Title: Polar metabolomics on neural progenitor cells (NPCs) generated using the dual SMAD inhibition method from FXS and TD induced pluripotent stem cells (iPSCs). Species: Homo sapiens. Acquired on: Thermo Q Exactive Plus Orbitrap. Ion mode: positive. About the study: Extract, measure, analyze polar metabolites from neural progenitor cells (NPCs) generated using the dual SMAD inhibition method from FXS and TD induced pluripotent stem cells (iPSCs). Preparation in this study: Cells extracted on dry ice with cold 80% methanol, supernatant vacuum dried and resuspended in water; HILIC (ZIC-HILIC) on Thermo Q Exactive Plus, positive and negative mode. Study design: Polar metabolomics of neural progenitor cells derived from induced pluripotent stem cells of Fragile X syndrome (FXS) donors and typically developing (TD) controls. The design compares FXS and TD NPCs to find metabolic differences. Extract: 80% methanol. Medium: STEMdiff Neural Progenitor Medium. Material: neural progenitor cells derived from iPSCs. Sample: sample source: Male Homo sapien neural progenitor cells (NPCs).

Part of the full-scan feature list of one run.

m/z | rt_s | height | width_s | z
105.070 | 66 | 4.5e4 | 52 | -
257.149 | 69 | 4.2e4 | 32 | -
173.128 | 69 | 3.6e4 | 16 | -
136.087 | 70 | 4.2e5 | 111 | -
138.103 | 70 | 1.7e5 | 99 | -
179.093 | 70 | 1.5e5 | 115 | -
181.108 | 70 | 6.3e4 | 99 | -
176.082 | 70 | 5.1e4 | 86 | -
147.080 | 70 | 4.9e4 | 46 | -
112.112 | 70 | 4.9e4 | 60 | -
168.138 | 70 | 4.8e4 | 40 | -
211.144 | 70 | 3.9e4 | 6 | -
123.051 | 70 | 3.2e4 | 42 | -
169.134 | 72 | 4.0e5 | 65 | -
217.104 | 72 | 1.7e5 | 13 | -
129.139 | 72 | 1.6e5 | 62 | -
231.149 | 72 | 7.0e4 | 29 | -
280.096 | 72 | 6.3e4 | 50 | -
99.067 | 72 | 6.0e4 | 99 | -
236.164 | 72 | 5.8e4 | 72 | -
148.097 | 72 | 5.5e4 | 88 | -
111.075 | 72 | 5.1e4 | 42 | -
277.180 | 72 | 4.8e4 | 50 | -
135.044 | 72 | 4.2e4 | 10 | -
199.108 | 72 | 4.1e4 | 11 | -
241.179 | 72 | 4.0e4 | 17 | -
388.393 | 72 | 4.0e4 | 11 | -
163.087 | 72 | 3.7e4 | 11 | -
389.345 | 72 | 3.3e4 | 9 | -
195.113 | 75 | 4.4e4 | 56 | -
179.070 | 75 | 4.2e4 | 29 | -
214.159 | 76 | 4.7e4 | 32 | -
708.511 | 76 | 4.4e4 | 17 | -
154.123 | 76 | 4.2e4 | 52 | -
171.143 | 76 | 4.1e4 | 7 | -
201.160 | 76 | 3.5e4 | 9 | -
244.098 | 78 | 4.7e4 | 68 | -
425.214 | 78 | 3.9e4 | 40 | -
218.154 | 78 | 3.7e4 | 19 | -
191.093 | 79 | 1.0e5 | 105 | -
174.091 | 79 | 7.9e4 | 49 | -
206.154 | 79 | 6.1e4 | 70 | -
143.040 | 79 | 5.7e4 | 90 | -
183.113 | 79 | 5.1e4 | 49 | -
272.222 | 79 | 4.6e4 | 29 | -
284.961 | 79 | 4.2e4 | 7 | -
200.128 | 79 | 3.1e4 | 11 | -
189.113 | 81 | 6.4e4 | 93 | -
171.157 | 81 | 5.0e4 | 33 | -
206.103 | 81 | 4.7e4 | 27 | -
94.046 | 82 | 5.8e4 | 40 | -
229.235 | 82 | 3.5e4 | 27 | -
219.185 | 83 | 2.8e4 | 10 | -
113.091 | 85 | 6.3e4 | 88 | -
117.074 | 85 | 4.0e4 | 23 | -
184.133 | 85 | 3.5e4 | 6 | -
137.082 | 86 | 2.7e5 | 115 | -
168.069 | 86 | 1.7e5 | 23 | -
170.092 | 86 | 6.2e4 | 101 | -
142.097 | 86 | 5.1e4 | 23 | -
141.051 | 86 | 3.3e4 | 6 | -
124.052 | 88 | 4.0e4 | 13 | -
165.113 | 89 | 8.1e4 | 59 | -
125.090 | 89 | 6.5e4 | 98 | -
212.033 | 89 | 4.9e4 | 20 | -
84.064 | 89 | 4.9e4 | 34 | -
244.933 | 89 | 4.0e4 | 65 | -
351.162 | 91 | 4.8e4 | 33 | -
163.087 | 91 | 4.3e4 | 20 | -
316.188 | 92 | 4.3e4 | 7 | -
400.887 | 92 | 4.3e4 | 37 | -
168.102 | 92 | 4.0e4 | 47 | -
322.910 | 93 | 5.8e4 | 75 | -
145.097 | 95 | 1.5e5 | 110 | -
139.061 | 95 | 4.9e4 | 30 | -
169.122 | 95 | 4.5e4 | 13 | -
214.099 | 95 | 4.1e4 | 17 | -
116.144 | 95 | 4.0e4 | 13 | -
382.876 | 95 | 3.8e4 | 16 | -
127.087 | 96 | 3.8e5 | 119 | -
175.098 | 96 | 2.3e5 | 115 | -
150.103 | 96 | 1.8e5 | 62 | -
185.128 | 96 | 1.3e5 | 57 | -
131.064 | 96 | 5.0e4 | 16 | -
160.087 | 96 | 4.8e4 | 23 | -
523.600 | 96 | 4.5e4 | 20 | -
199.217 | 96 | 4.3e4 | 17 | -
138.091 | 96 | 4.1e4 | 29 | -
223.173 | 96 | 4.1e4 | 16 | -
73.085 | 96 | 3.9e4 | 17 | -
234.918 | 96 | 3.8e4 | 11 | -
122.071 | 98 | 5.9e5 | 125 | -
101.108 | 98 | 5.0e5 | 59 | -
209.154 | 98 | 6.2e4 | 47 | -
148.090 | 98 | 5.6e4 | 20 | -
204.051 | 98 | 5.5e4 | 39 | -
105.074 | 98 | 4.8e4 | 60 | -
168.946 | 98 | 4.3e4 | 23 | -
193.142 | 98 | 4.2e4 | 29 | -
96.081 | 98 | 3.9e4 | 17 | -
119.061 | 98 | 3.8e4 | 7 | -
550.628 | 99 | 5.2e4 | 85 | -
262.144 | 99 | 4.5e4 | 11 | -
257.149 | 99 | 4.1e4 | 10 | -
156.158 | 99 | 3.8e4 | 13 | -
123.081 | 99 | 3.8e4 | 9 | -
161.082 | 101 | 9.9e4 | 62 | -
205.108 | 101 | 7.2e4 | 105 | -
392.287 | 101 | 5.1e4 | 45 | -
162.066 | 101 | 4.9e4 | 16 | -
161.071 | 101 | 4.2e4 | 10 | -
214.108 | 101 | 4.2e4 | 36 | -
211.108 | 101 | 3.9e4 | 16 | -
208.133 | 101 | 3.7e4 | 9 | -
206.118 | 101 | 3.5e4 | 9 | -
99.056 | 102 | 4.2e5 | 116 | -
125.082 | 102 | 3.8e5 | 118 | -
149.082 | 102 | 2.6e5 | 108 | -
126.103 | 102 | 1.5e5 | 62 | -
166.097 | 102 | 1.5e5 | 115 | -
135.092 | 102 | 6.1e4 | 42 | -
201.123 | 102 | 5.8e4 | 23 | -
182.118 | 102 | 5.3e4 | 6 | -
190.122 | 102 | 5.3e4 | 27 | -
327.078 | 102 | 5.3e4 | 101 | -
155.093 | 102 | 5.1e4 | 72 | -
408.273 | 102 | 5.0e4 | 11 | -
113.060 | 102 | 5.0e4 | 19 | -
188.176 | 102 | 4.9e4 | 17 | -
185.154 | 102 | 4.9e4 | 55 | -
197.128 | 102 | 4.8e4 | 70 | -
199.108 | 102 | 4.8e4 | 9 | -
122.097 | 102 | 4.5e4 | 14 | -
284.961 | 102 | 4.4e4 | 11 | -
170.137 | 102 | 4.2e4 | 20 | -
147.092 | 102 | 4.2e4 | 22 | -
182.190 | 104 | 3.4e5 | 50 | -
183.095 | 104 | 7.2e4 | 19 | -
144.077 | 104 | 5.1e4 | 22 | -
140.071 | 104 | 4.9e4 | 23 | -
137.065 | 104 | 4.8e4 | 37 | -
184.133 | 104 | 4.1e4 | 9 | -
204.124 | 104 | 4.1e4 | 75 | -
204.138 | 104 | 4.1e4 | 14 | -
213.185 | 106 | 3.8e4 | 6 | -
797.529 | 108 | 1.5e5 | 6 | -
337.273 | 109 | 2.2e5 | 7 | -
211.180 | 109 | 1.9e5 | 42 | -
311.258 | 109 | 1.8e5 | 6 | -
365.305 | 109 | 1.5e5 | 7 | -
775.547 | 109 | 1.2e5 | 7 | -
784.517 | 109 | 7.4e4 | 9 | -
739.825 | 109 | 6.8e4 | 9 | -
212.106 | 109 | 6.1e4 | 29 | -
625.519 | 111 | 6.1e5 | 7 | 1
814.559 | 111 | 4.9e5 | 9 | 1
812.543 | 111 | 4.7e5 | 9 | 1
906.604 | 111 | 4.1e5 | 9 | 1
603.535 | 111 | 4.1e5 | 9 | 1
840.574 | 111 | 4.0e5 | 9 | 1
902.574 | 111 | 3.0e5 | 9 | 1
816.574 | 111 | 2.8e5 | 9 | 1
887.563 | 111 | 2.7e5 | 9 | 1
842.589 | 111 | 2.4e5 | 7 | 1
838.559 | 111 | 2.2e5 | 10 | 1
786.526 | 111 | 1.9e5 | 13 | -
601.519 | 111 | 1.9e5 | 10 | -
810.527 | 111 | 1.7e5 | 6 | -
889.577 | 111 | 1.5e5 | 7 | 1
885.548 | 111 | 1.2e5 | 6 | 1
313.273 | 111 | 1.0e5 | 9 | -
762.528 | 112 | 5.6e5 | 9 | 1
431.388 | 112 | 3.9e5 | 7 | -
575.503 | 112 | 2.3e5 | 7 | -
698.498 | 112 | 1.3e5 | 6 | -
219.174 | 112 | 1.3e5 | 6 | -
708.512 | 112 | 1.1e5 | 7 | -
801.553 | 112 | 9.8e4 | 7 | -
504.324 | 112 | 8.6e4 | 6 | -
680.480 | 114 | 3.9e5 | 9 | 1
538.519 | 114 | 3.4e5 | 9 | -
165.091 | 114 | 3.2e5 | 9 | -
794.567 | 114 | 2.9e5 | 14 | 1
740.522 | 114 | 2.8e5 | 11 | 1
473.399 | 114 | 2.8e5 | 9 | -
778.574 | 114 | 2.7e5 | 16 | 1
703.824 | 114 | 2.2e5 | 6 | 3
520.509 | 114 | 2.1e5 | 7 | -
81.505 | 114 | 2.0e5 | 9 | -
430.380 | 114 | 2.0e5 | 9 | -
936.653 | 114 | 1.9e5 | 11 | 2
689.149 | 114 | 1.9e5 | 10 | 3
826.589 | 114 | 1.8e5 | 9 | 2
748.521 | 114 | 1.6e5 | 7 | -
718.834 | 114 | 1.6e5 | 10 | -
980.679 | 114 | 1.5e5 | 7 | 2
848.600 | 114 | 1.4e5 | 7 | 2
726.541 | 115 | 3.8e5 | 14 | 1
84.396 | 115 | 3.0e5 | 7 | -
870.614 | 115 | 2.5e5 | 11 | 2
914.640 | 115 | 2.5e5 | 10 | 2
87.511 | 115 | 2.5e5 | 7 | -
892.627 | 115 | 2.4e5 | 10 | 2
958.667 | 115 | 2.3e5 | 9 | 2
796.583 | 115 | 1.8e5 | 14 | -
429.372 | 115 | 1.8e5 | 7 | -
804.576 | 115 | 1.3e5 | 6 | -
411.362 | 115 | 1.1e5 | 6 | -
714.506 | 115 | 1.1e5 | 9 | -
836.616 | 116 | 4.3e5 | 16 | 1
728.522 | 116 | 3.8e5 | 11 | 1
760.512 | 116 | 2.7e5 | 17 | -
834.600 | 116 | 2.4e5 | 13 | 1
806.567 | 116 | 2.3e5 | 11 | -
81.618 | 116 | 2.1e5 | 6 | -
674.808 | 116 | 1.9e5 | 7 | -
832.583 | 116 | 1.4e5 | 9 | -
849.605 | 116 | 1.2e5 | 9 | -
90.066 | 116 | 1.1e5 | 9 | -
84.061 | 116 | 1.0e5 | 6 | -
701.531 | 116 | 8.3e4 | 6 | -
338.341 | 118 | 5.8e5 | 10 | -
754.573 | 118 | 4.5e5 | 34 | -
369.351 | 118 | 4.4e5 | 10 | -
330.227 | 118 | 4.4e5 | 7 | -
449.348 | 118 | 3.9e5 | 11 | -
754.536 | 118 | 3.4e5 | 16 | 1
780.589 | 118 | 2.9e5 | 37 | -
81.170 | 118 | 1.9e5 | 10 | -
309.206 | 118 | 1.9e5 | 6 | -
385.346 | 118 | 1.9e5 | 13 | -
716.557 | 118 | 1.7e5 | 10 | -
794.605 | 118 | 1.5e5 | 13 | -
444.332 | 118 | 1.5e5 | 6 | -
718.537 | 119 | 5.4e5 | 24 | 1
838.630 | 119 | 4.7e5 | 18 | 1
780.551 | 119 | 4.4e5 | 16 | 1
84.396 | 119 | 4.2e5 | 14 | -
341.316 | 119 | 3.9e5 | 20 | -
770.567 | 119 | 3.7e5 | 37 | 1
421.317 | 119 | 3.2e5 | 10 | -
87.176 | 119 | 2.6e5 | 14 | -
84.284 | 119 | 2.5e5 | 16 | -
113.060 | 119 | 1.8e5 | 10 | -
536.212 | 119 | 1.6e5 | 6 | -
400.306 | 119 | 1.6e5 | 7 | -
87.287 | 119 | 1.2e5 | 10 | -
678.507 | 121 | 6.2e5 | 14 | 1
281.138 | 121 | 5.9e5 | 10 | -
84.508 | 121 | 5.3e5 | 20 | -
458.311 | 121 | 5.1e5 | 10 | -
81.506 | 121 | 4.9e5 | 14 | -
746.566 | 121 | 4.3e5 | 31 | -
283.190 | 121 | 4.2e5 | 9 | -
309.169 | 121 | 4.0e5 | 10 | -
87.511 | 121 | 3.9e5 | 16 | -
776.581 | 121 | 3.8e5 | 17 | -
359.164 | 121 | 3.7e5 | 9 | -
770.605 | 121 | 3.7e5 | 16 | 1
265.180 | 121 | 3.5e5 | 9 | -
267.123 | 121 | 3.4e5 | 11 | -
719.577 | 121 | 3.3e5 | 27 | -
237.112 | 121 | 3.0e5 | 9 | -
81.393 | 121 | 3.0e5 | 18 | -
78.504 | 121 | 2.8e5 | 14 | -
118.065 | 121 | 2.2e5 | 16 | -
209.117 | 121 | 2.2e5 | 7 | -
87.398 | 121 | 2.2e5 | 16 | -
281.175 | 121 | 2.0e5 | 9 | -
700.528 | 121 | 2.0e5 | 16 | -
768.589 | 121 | 1.9e5 | 14 | -
275.164 | 121 | 1.9e5 | 9 | -
84.732 | 121 | 1.9e5 | 13 | -
395.243 | 121 | 1.9e5 | 7 | -
356.279 | 121 | 1.5e5 | 7 | -
692.559 | 121 | 1.5e5 | 9 | -
748.549 | 121 | 1.4e5 | 9 | -
702.507 | 121 | 1.4e5 | 7 | -
260.168 | 121 | 1.1e5 | 6 | -
78.615 | 121 | 1.0e5 | 7 | -
105.070 | 122 | 5.1e5 | 10 | -
135.080 | 122 | 3.9e5 | 11 | -
430.280 | 122 | 3.0e5 | 9 | -
344.206 | 122 | 3.0e5 | 10 | -
474.306 | 122 | 2.6e5 | 7 | -
742.574 | 122 | 1.9e5 | 10 | -
107.086 | 122 | 1.8e5 | 10 | -
729.561 | 122 | 1.5e5 | 14 | -
446.275 | 123 | 3.5e5 | 9 | -
243.183 | 123 | 2.7e5 | 6 | -
121.065 | 123 | 1.9e5 | 7 | -
773.623 | 123 | 1.8e5 | 10 | -
383.242 | 123 | 1.8e5 | 7 | -
675.543 | 125 | 5.9e5 | 17 | 1
163.075 | 125 | 5.7e5 | 9 | -
218.121 | 125 | 4.2e5 | 9 | -
411.237 | 125 | 3.4e5 | 11 | -
747.571 | 125 | 2.9e5 | 13 | -
195.138 | 125 | 2.2e5 | 10 | -
239.128 | 125 | 2.2e5 | 7 | -
209.060 | 125 | 2.2e5 | 7 | -
255.159 | 126 | 5.7e5 | 9 | -
720.589 | 126 | 5.4e5 | 30 | -
269.138 | 126 | 4.8e5 | 9 | -
228.196 | 126 | 4.8e5 | 10 | -
328.233 | 126 | 4.3e5 | 9 | -
177.112 | 126 | 3.5e5 | 7 | -
81.618 | 126 | 3.4e5 | 20 | -
77.157 | 128 | 5.7e5 | 16 | -
575.350 | 128 | 5.7e5 | 16 | -
74.711 | 128 | 5.7e5 | 16 | -
489.315 | 128 | 5.5e5 | 7 | -
674.748 | 128 | 5.1e5 | 16 | -
79.603 | 128 | 5.0e5 | 14 | -
133.086 | 128 | 4.9e5 | 7 | -
191.128 | 128 | 4.8e5 | 6 | -
772.620 | 128 | 4.2e5 | 18 | -
241.178 | 128 | 4.1e5 | 7 | -
272.131 | 128 | 3.5e5 | 6 | -
78.174 | 128 | 2.1e5 | 13 | -
764.598 | 128 | 1.9e5 | 14 | -
401.262 | 129 | 6.1e5 | 13 | 2
543.674 | 129 | 5.9e5 | 14 | -
77.213 | 129 | 5.9e5 | 6 | -
522.355 | 129 | 4.6e5 | 10 | -
86.941 | 129 | 4.5e5 | 7 | -
702.542 | 129 | 4.3e5 | 34 | -
511.328 | 129 | 4.2e5 | 14 | -
72.321 | 129 | 4.2e5 | 11 | -
229.191 | 129 | 4.0e5 | 8 | -
123.081 | 129 | 2.5e5 | 14 | -
756.587 | 129 | 1.9e5 | 26 | -
467.301 | 131 | 6.2e5 | 13 | -
536.995 | 131 | 5.6e5 | 16 | -
149.060 | 131 | 5.4e5 | 14 | -
478.294 | 131 | 4.5e5 | 14 | -
706.589 | 131 | 4.4e5 | 13 | -
597.364 | 131 | 3.5e5 | 13 | -
273.169 | 131 | 3.2e5 | 7 | -
689.089 | 131 | 2.9e5 | 14 | -
959.079 | 131 | 2.3e5 | 13 | -
840.645 | 131 | 1.9e5 | 21 | -
936.565 | 132 | 5.2e5 | 10 | 2
86.997 | 132 | 4.6e5 | 8 | -
751.947 | 132 | 4.3e5 | 13 | -
732.608 | 132 | 3.9e5 | 24 | -
91.833 | 132 | 3.0e5 | 7 | -
87.052 | 132 | 2.5e5 | 11 | -
772.584 | 132 | 2.3e5 | 24 | -
74.823 | 133 | 4.5e5 | 11 | -
379.248 | 133 | 4.4e5 | 16 | -
89.387 | 133 | 4.0e5 | 11 | -
72.377 | 133 | 3.8e5 | 7 | -
82.161 | 133 | 3.8e5 | 11 | -
89.443 | 133 | 3.5e5 | 11 | -
580.686 | 133 | 3.2e5 | 13 | -
84.607 | 133 | 3.0e5 | 11 | -
721.593 | 133 | 2.6e5 | 28 | -
91.888 | 133 | 2.6e5 | 6 | -
798.155 | 135 | 5.9e5 | 7 | -
179.107 | 135 | 5.1e5 | 11 | -
77.269 | 135 | 4.7e5 | 11 | -
463.284 | 135 | 4.5e5 | 17 | 3
507.979 | 135 | 4.4e5 | 17 | -
659.738 | 135 | 4.3e5 | 17 | 3
499.647 | 135 | 4.2e5 | 13 | -
79.715 | 135 | 4.1e5 | 13 | -
522.654 | 135 | 3.9e5 | 17 | -
564.359 | 135 | 3.5e5 | 7 | -
814.686 | 135 | 2.7e5 | 28 | -
439.608 | 135 | 2.7e5 | 7 | -
460.293 | 135 | 2.5e5 | 9 | -
482.307 | 135 | 2.3e5 | 11 | -
131.162 | 135 | 2.2e5 | 197 | -
767.127 | 135 | 2.2e5 | 14 | -
752.785 | 135 | 1.8e5 | 11 | -
604.353 | 136 | 5.7e5 | 11 | -
215.128 | 136 | 5.2e5 | 9 | -
680.419 | 136 | 3.7e5 | 11 | 3
520.333 | 136 | 3.5e5 | 6 | -
675.083 | 136 | 2.9e5 | 18 | -
177.127 | 136 | 2.8e5 | 10 | -
516.304 | 136 | 2.6e5 | 18 | -
537.330 | 136 | 2.5e5 | 14 | -
509.803 | 138 | 4.4e5 | 9 | -
476.307 | 138 | 4.2e5 | 7 | -
454.952 | 138 | 4.1e5 | 6 | -
487.790 | 138 | 3.3e5 | 7 | -
812.495 | 138 | 3.1e5 | 13 | 3
313.321 | 138 | 2.7e5 | 11 | -
723.433 | 138 | 2.6e5 | 13 | -
652.873 | 138 | 2.5e5 | 7 | -
560.328 | 138 | 2.4e5 | 11 | -
679.073 | 138 | 2.2e5 | 7 | -
730.572 | 138 | 2.1e5 | 18 | -
554.331 | 139 | 4.8e5 | 10 | -
432.280 | 139 | 4.6e5 | 9 | -
501.632 | 139 | 4.0e5 | 10 | -
753.794 | 140 | 5.5e5 | 13 | 3
739.119 | 140 | 5.1e5 | 11 | -
